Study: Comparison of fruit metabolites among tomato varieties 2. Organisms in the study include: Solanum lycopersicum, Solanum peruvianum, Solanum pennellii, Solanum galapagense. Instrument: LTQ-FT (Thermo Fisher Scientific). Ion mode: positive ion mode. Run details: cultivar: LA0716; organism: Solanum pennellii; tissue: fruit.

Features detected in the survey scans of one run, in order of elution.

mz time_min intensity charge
810.416 33.96 2.5e5 2
235.181 33.99 5.1e5 1
387.202 34.04 2.3e5 1
266.233 34.10 5.3e5 1
387.180 34.10 3.3e5 1
249.206 34.13 4.6e5 -
266.233 34.16 4.7e5 1
235.181 34.19 3.9e5 -
249.206 34.24 3.3e5 -
378.035 34.27 5.0e5 -
253.085 34.46 7.4e6 1
505.164 34.46 1.4e6 1
253.086 34.60 1.8e6 1
831.405 34.63 2.3e5 1
376.041 34.66 4.0e5 -
826.447 34.69 3.6e6 1
387.202 34.69 1.4e6 1
847.380 34.69 4.9e5 1
831.409 34.69 3.3e5 1
303.145 34.69 3.1e5 1
809.424 34.73 7.5e5 1
422.240 34.73 3.9e5 1
235.181 34.88 4.0e5 -
235.181 35.08 5.9e5 1
609.283 35.08 5.2e5 1
810.920 35.14 1.9e5 1
235.181 35.17 5.3e5 1
782.571 35.17 3.7e5 1
378.036 35.28 6.0e5 -
376.039 35.28 6.0e5 -
387.202 35.34 1.1e6 1
422.240 35.34 2.7e5 1
847.382 35.37 2.7e5 -
378.039 35.40 4.0e5 -
809.426 35.43 4.4e6 1
826.452 35.43 2.9e6 1
387.203 35.43 1.5e6 1
831.414 35.43 4.7e5 1
422.242 35.43 4.3e5 1
847.388 35.43 3.8e5 1
235.182 35.43 3.5e5 -
303.146 35.43 2.3e5 1
609.289 35.47 3.4e5 -
376.041 35.56 4.8e5 -
235.181 35.56 4.4e5 1
235.181 35.63 5.1e5 1
235.181 35.79 5.7e5 1
609.283 35.79 5.1e5 -
378.036 35.82 5.7e5 1
810.919 35.82 2.0e5 -
518.325 35.94 2.1e5 1
235.181 36.17 4.9e5 1
235.181 36.39 5.7e5 1
518.326 36.64 2.4e5 1
315.087 36.76 8.4e5 1
854.478 36.79 7.6e5 1
401.218 36.79 2.8e5 1
436.255 36.79 1.9e5 1
235.181 36.88 5.7e5 1
235.181 37.03 5.6e5 1
235.181 37.08 5.0e5 1
478.293 37.11 5.2e5 1
345.097 37.41 6.1e5 -
854.479 37.47 1.0e6 1
859.437 37.47 1.9e5 1
837.453 37.50 8.1e5 1
401.218 37.50 5.7e5 1
436.256 37.50 2.1e5 1
235.181 37.57 5.7e5 1
235.181 37.63 5.5e5 1
478.294 37.82 5.5e5 1
235.181 37.90 6.0e5 -
235.181 37.95 5.8e5 -
415.212 38.04 5.1e5 1
432.239 38.04 1.9e5 1
235.181 38.15 4.8e5 -
783.575 38.32 2.8e5 1
235.181 38.45 5.5e5 1
235.181 38.60 5.8e5 1
520.341 38.82 9.2e5 1
235.181 38.92 5.2e5 1
235.181 38.97 5.8e5 -
235.181 39.28 5.6e5 1
346.093 39.60 2.8e5 1
520.340 39.65 9.8e5 1
782.571 39.80 5.9e5 -
235.181 39.88 6.1e5 1
454.294 39.93 5.7e5 1
235.181 39.93 5.2e5 1
235.181 40.04 6.1e5 -
235.181 40.19 5.6e5 1
235.181 40.34 5.9e5 1
471.296 40.42 2.1e5 1
235.181 40.79 6.2e5 -
235.181 40.93 6.1e5 1
235.181 40.99 5.7e5 1
471.296 41.08 2.5e5 1
359.113 41.21 2.2e6 1
910.541 41.21 2.6e5 1
360.117 41.24 4.0e5 1
359.108 41.26 2.4e5 1
338.342 41.44 2.5e5 1
235.181 41.76 6.2e5 -
235.181 41.82 6.6e5 -
910.542 41.86 3.2e5 1
429.249 41.86 2.3e5 1
893.517 41.86 2.1e5 1
235.181 41.89 6.4e5 1
235.181 42.31 6.5e5 -
235.181 42.47 6.1e5 -
235.181 42.60 6.1e5 -
496.341 42.96 6.5e5 1
443.265 43.21 3.0e5 1
938.575 43.25 4.7e5 1
329.102 43.47 9.4e5 1
235.181 43.47 6.6e5 -
235.181 43.64 6.8e5 1
235.181 43.88 6.0e5 -
457.281 43.90 2.2e6 1
387.239 43.90 4.4e5 1
921.549 43.90 3.1e5 1
443.265 43.90 2.0e5 -
492.319 43.93 5.1e5 1
475.293 43.93 2.7e5 1
457.281 44.30 1.5e6 1
492.319 44.30 3.6e5 1
387.239 44.30 2.8e5 1
457.274 44.30 1.9e5 1
475.293 44.33 2.4e5 1
235.181 44.69 6.3e5 -
235.181 44.79 6.9e5 -
378.036 44.79 6.8e5 -
376.039 44.79 6.5e5 -
457.281 44.97 3.3e6 1
387.239 44.97 7.1e5 1
475.293 44.97 4.9e5 1
1083.581 44.97 1.9e5 1
457.274 45.00 5.5e5 1
980.632 45.18 3.3e5 1
492.320 45.18 2.2e5 1
471.298 45.18 1.9e5 1
987.545 45.21 4.8e5 1
966.572 45.21 2.5e5 1
966.613 45.25 3.4e6 1
949.544 45.25 2.0e5 1
457.282 45.28 3.1e6 1
949.588 45.28 2.6e6 1
387.241 45.28 1.0e6 1
913.568 45.28 7.4e5 1
971.571 45.28 4.7e5 -
457.276 45.28 4.7e5 -
492.322 45.28 2.5e5 -
950.571 45.28 2.2e5 1
387.239 45.35 9.6e5 1
235.181 45.44 5.4e5 -
634.457 45.50 4.1e5 1
235.181 45.53 6.1e5 1
376.040 45.53 5.8e5 1
235.181 45.62 5.3e5 1
471.297 45.62 4.6e5 1
590.430 45.62 2.8e5 1
966.573 45.65 2.0e5 -
387.239 45.68 6.2e5 1
988.547 45.68 2.0e5 1
966.613 45.72 2.8e6 1
457.282 45.72 1.7e6 1
913.568 45.72 3.7e5 1
590.435 45.72 2.2e5 -
471.300 45.72 2.2e5 -
376.042 45.79 4.0e5 -
235.182 45.82 3.4e5 -
949.587 45.86 1.0e7 1
457.284 45.86 2.3e6 1
387.241 45.86 5.3e5 -
949.563 45.89 1.2e6 1
546.408 45.93 2.3e5 -
235.181 46.00 4.5e5 -
546.403 46.03 2.9e5 1
235.181 46.07 6.1e5 1
502.376 46.10 5.0e5 1
376.039 46.13 5.7e5 1
458.350 46.16 2.9e5 1
471.298 46.19 2.6e5 1
987.547 46.26 2.2e5 -
949.585 46.30 5.8e6 1
966.615 46.30 1.7e6 1
457.283 46.30 1.5e6 1
235.182 46.30 4.9e5 -
378.038 46.30 3.9e5 -
387.241 46.30 3.7e5 -
971.572 46.30 3.1e5 1
950.568 46.30 3.1e5 -
471.301 46.30 2.8e5 -
492.322 46.30 1.9e5 -
376.041 46.33 5.6e5 -
949.543 46.40 3.2e5 -
980.629 46.44 3.5e5 1
472.301 46.44 2.4e5 -
235.181 46.47 6.4e5 1
378.036 46.47 6.3e5 -
376.039 46.54 6.2e5 -
1015.577 46.61 5.0e5 1
994.643 46.67 3.0e6 1
977.622 46.67 9.9e5 1
941.602 46.67 3.6e5 1
506.337 46.67 3.1e5 1
471.290 46.67 2.6e5 1
977.599 46.67 2.2e5 1
471.298 46.70 2.3e6 1
387.240 46.70 5.3e5 1
999.604 46.70 4.5e5 1
1008.665 46.70 3.7e5 1
235.181 46.87 6.6e5 1
376.040 46.90 5.4e5 1
994.644 47.11 2.7e6 1
471.298 47.11 1.6e6 1
999.605 47.11 4.7e5 1
1008.666 47.11 2.8e5 -
506.338 47.11 2.6e5 -
941.602 47.11 2.6e5 1
376.041 47.14 4.1e5 -
977.618 47.28 4.1e6 1
235.182 47.28 4.1e5 -
378.039 47.31 4.0e5 1
977.594 47.31 3.2e5 1
235.181 47.42 6.4e5 -
376.040 47.49 5.6e5 -
235.181 47.52 6.6e5 -
506.338 47.70 2.2e5 1
977.616 47.73 2.2e6 1
387.240 47.73 2.0e5 1
235.181 47.80 6.0e5 1
1022.667 48.00 5.1e5 1
485.313 48.00 2.9e5 1
1043.598 48.03 2.2e5 1
235.181 48.19 7.3e5 1
740.529 48.23 4.2e5 1
376.039 48.26 6.5e5 1
609.286 48.26 5.4e5 1
1022.669 48.54 7.4e5 1
1043.601 48.54 2.6e5 1
485.313 48.94 5.3e5 1
1005.643 49.11 2.1e5 1
1022.668 49.15 6.3e5 1
235.181 49.52 6.2e5 1
485.313 49.66 3.4e5 1
1022.671 49.69 1.4e6 1
1043.604 49.73 3.4e5 1
1027.633 49.73 2.6e5 1
1036.694 49.73 2.1e5 1
235.181 50.17 7.1e5 1
609.284 50.17 4.4e5 1
376.039 50.20 6.0e5 -
378.038 50.40 4.9e5 1
1022.671 50.44 1.0e6 1
609.287 50.44 3.7e5 -
1005.645 50.47 9.0e5 1
376.040 50.47 5.2e5 -
485.313 50.47 5.1e5 1
1027.634 50.47 2.2e5 1
499.330 50.58 2.0e5 1
499.328 50.65 2.4e5 1
235.181 50.81 6.9e5 1
235.181 51.01 7.1e5 -
235.181 51.27 6.9e5 -
1050.700 51.51 7.1e5 1
499.328 51.51 4.2e5 1
1071.630 51.51 1.9e5 1
235.181 52.05 8.2e5 1
378.036 52.05 7.4e5 1
235.181 52.26 6.8e5 1
1050.702 52.37 5.9e5 1
499.328 52.37 4.3e5 1
1033.679 52.37 2.6e5 1
1055.661 52.37 1.9e5 1
235.181 52.82 6.7e5 1
235.181 53.66 6.4e5 1
235.181 53.89 6.0e5 -
378.035 54.17 5.6e5 1
235.181 54.20 6.6e5 -
235.181 54.80 5.9e5 1
610.292 55.01 2.9e5 -
380.035 55.01 1.9e5 1
540.614 55.04 2.9e5 3
376.039 55.06 1.0e6 1
235.181 55.06 8.7e5 1
380.033 55.06 3.0e5 1
235.181 55.17 6.2e5 -
308.001 55.19 7.2e5 1
235.181 55.47 2.8e5 -
609.282 55.68 2.3e6 1
810.418 55.68 1.5e6 -
308.001 55.68 1.1e6 1
311.995 55.68 3.0e5 1
811.923 55.68 2.2e5 -
235.181 55.86 2.5e5 -
235.181 56.04 3.8e5 -
235.181 56.22 2.7e5 -
235.181 56.37 2.6e5 -
235.181 56.55 2.7e5 -
235.181 56.61 2.4e5 1
308.000 56.66 4.6e5 -
609.288 56.74 8.3e5 -
308.003 56.74 3.8e5 -
310.000 56.84 5.2e5 -
610.291 56.84 4.2e5 -
235.181 56.92 3.8e5 -
